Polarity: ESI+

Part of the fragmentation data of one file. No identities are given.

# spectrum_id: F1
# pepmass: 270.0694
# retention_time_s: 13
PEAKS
106.0382:1.00
167.0608:0.50
222.0707:1.00

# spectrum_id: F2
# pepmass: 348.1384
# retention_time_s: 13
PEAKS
213.0722:0.02
276.0966:0.01
289.1010:0.09
304.1125:0.45
315.1028:0.03
332.1099:0.07
348.1401:1.00

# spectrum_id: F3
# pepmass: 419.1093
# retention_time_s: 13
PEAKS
109.0643:0.03
121.0103:0.04
123.0295:0.02
136.0772:0.03
151.0211:0.19
161.0708:0.02
178.0321:1.00
191.0833:0.14
195.0597:0.04

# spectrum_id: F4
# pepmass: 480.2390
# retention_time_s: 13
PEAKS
45.0317:0.34
207.0387:0.67
317.1244:0.34
333.1164:1.00

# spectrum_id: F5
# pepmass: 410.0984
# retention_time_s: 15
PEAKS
137.0033:0.01
182.9877:0.01
324.0362:0.02
352.0843:0.02
379.0576:0.01
410.1000:1.00

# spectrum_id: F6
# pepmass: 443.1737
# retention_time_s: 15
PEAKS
59.0603:0.30
99.0623:0.14
121.0754:0.14
148.0187:0.30
164.0682:1.00
175.0696:0.30
196.0527:0.44

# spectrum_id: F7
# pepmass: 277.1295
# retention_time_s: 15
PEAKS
60.0452:0.02
77.0377:0.24
107.0479:1.00
120.0486:0.05
133.0532:0.12
148.0754:0.07
159.0552:0.12
176.0794:0.26

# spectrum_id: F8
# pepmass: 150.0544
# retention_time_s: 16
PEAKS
63.0177:1.00
89.0399:1.00

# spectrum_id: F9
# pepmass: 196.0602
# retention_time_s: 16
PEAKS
53.0396:0.67
104.0468:1.00

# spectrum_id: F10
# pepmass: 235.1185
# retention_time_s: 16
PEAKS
235.1730:1.00

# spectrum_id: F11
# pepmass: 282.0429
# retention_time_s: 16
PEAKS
78.0423:0.02
90.0408:0.02
101.0378:0.04
104.0569:0.10
119.0443:0.04
143.0355:0.07
158.0594:0.42
159.0632:1.00
179.0347:0.04
223.0070:0.15
240.0315:0.02
264.0327:0.08

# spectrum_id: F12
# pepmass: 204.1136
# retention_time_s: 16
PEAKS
89.0366:0.08
92.0483:0.11
103.0552:0.04
106.0655:0.25
117.0549:0.15
120.0796:1.00
132.0780:0.19
143.0533:0.08
144.0813:0.15
169.0766:0.04
173.0695:0.15
176.1167:0.41

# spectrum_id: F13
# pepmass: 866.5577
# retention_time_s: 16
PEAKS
551.3132:0.21
663.4519:1.00

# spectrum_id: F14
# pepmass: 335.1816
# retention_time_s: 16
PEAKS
58.8850:1.00

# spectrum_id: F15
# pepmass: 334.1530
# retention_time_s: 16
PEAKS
224.9792:1.00

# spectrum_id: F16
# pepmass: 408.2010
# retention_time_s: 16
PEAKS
105.0525:0.09
118.0404:0.26
121.0625:0.23
131.0573:0.23
133.0672:0.49
147.0652:0.14
159.0911:0.18
203.1041:0.23
216.1118:0.54
238.1094:0.23
252.1278:0.09
263.1074:0.14
264.1164:0.28
275.1192:0.09
289.1288:0.18
305.1358:0.18
318.1393:0.18
334.1482:1.00

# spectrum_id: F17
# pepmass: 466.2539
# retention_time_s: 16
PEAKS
59.0614:1.00

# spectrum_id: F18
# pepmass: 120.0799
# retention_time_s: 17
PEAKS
67.0453:1.00

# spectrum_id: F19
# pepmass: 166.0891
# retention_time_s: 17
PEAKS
66.0362:0.03
103.0539:0.20
120.0807:0.31
124.0873:1.00

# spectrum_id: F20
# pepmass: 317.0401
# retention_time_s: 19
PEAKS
70.0632:0.02
121.0642:0.40
149.0050:0.05
164.0302:0.12
186.0175:0.02
206.9914:0.05
209.0089:0.12
222.0075:0.02
228.0384:0.02
237.0661:0.29
251.0812:0.15
256.0107:0.12
269.0251:0.07
274.0301:0.05
284.0685:0.09
317.0397:1.00

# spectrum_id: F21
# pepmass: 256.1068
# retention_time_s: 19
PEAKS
105.0355:0.50
119.0388:0.25
136.0735:0.75
161.0674:0.25
194.0706:0.25
197.0704:0.75
256.1073:1.00

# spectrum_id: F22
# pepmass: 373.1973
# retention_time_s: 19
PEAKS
59.0602:1.00
136.0775:0.10
216.0898:0.10
241.0925:0.05

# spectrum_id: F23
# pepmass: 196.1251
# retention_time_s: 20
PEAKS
42.0323:0.18
45.0359:1.00
46.0380:0.36
46.0654:0.54
59.0500:0.18
73.0294:0.18
89.0571:0.18
109.0447:0.18

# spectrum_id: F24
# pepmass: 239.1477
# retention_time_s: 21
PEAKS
77.0368:1.00

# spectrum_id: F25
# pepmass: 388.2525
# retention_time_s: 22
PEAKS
83.0477:0.10
101.0592:1.00

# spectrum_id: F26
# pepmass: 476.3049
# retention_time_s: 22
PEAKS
133.0853:1.00

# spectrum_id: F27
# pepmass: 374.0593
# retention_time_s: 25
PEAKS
102.0425:0.18
113.0143:0.36
137.0151:1.00
165.0073:0.26
314.2890:0.09

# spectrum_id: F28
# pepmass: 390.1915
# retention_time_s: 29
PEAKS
116.0477:0.17
128.0601:0.35
188.1189:0.35
200.0809:1.00
257.1415:0.52
374.1556:0.17

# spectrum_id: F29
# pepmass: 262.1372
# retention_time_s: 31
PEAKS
87.0539:1.00
134.0694:0.74
147.0410:0.25
162.0761:0.74

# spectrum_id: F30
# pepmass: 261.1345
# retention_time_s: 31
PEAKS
42.0343:0.44
45.0452:1.00
57.0449:0.08
87.0554:0.71
103.0538:0.05
107.0485:0.04
118.0428:0.05
131.0591:0.04
133.0633:0.09
159.0787:0.02
161.0684:0.10
202.0964:0.14
261.1346:0.57
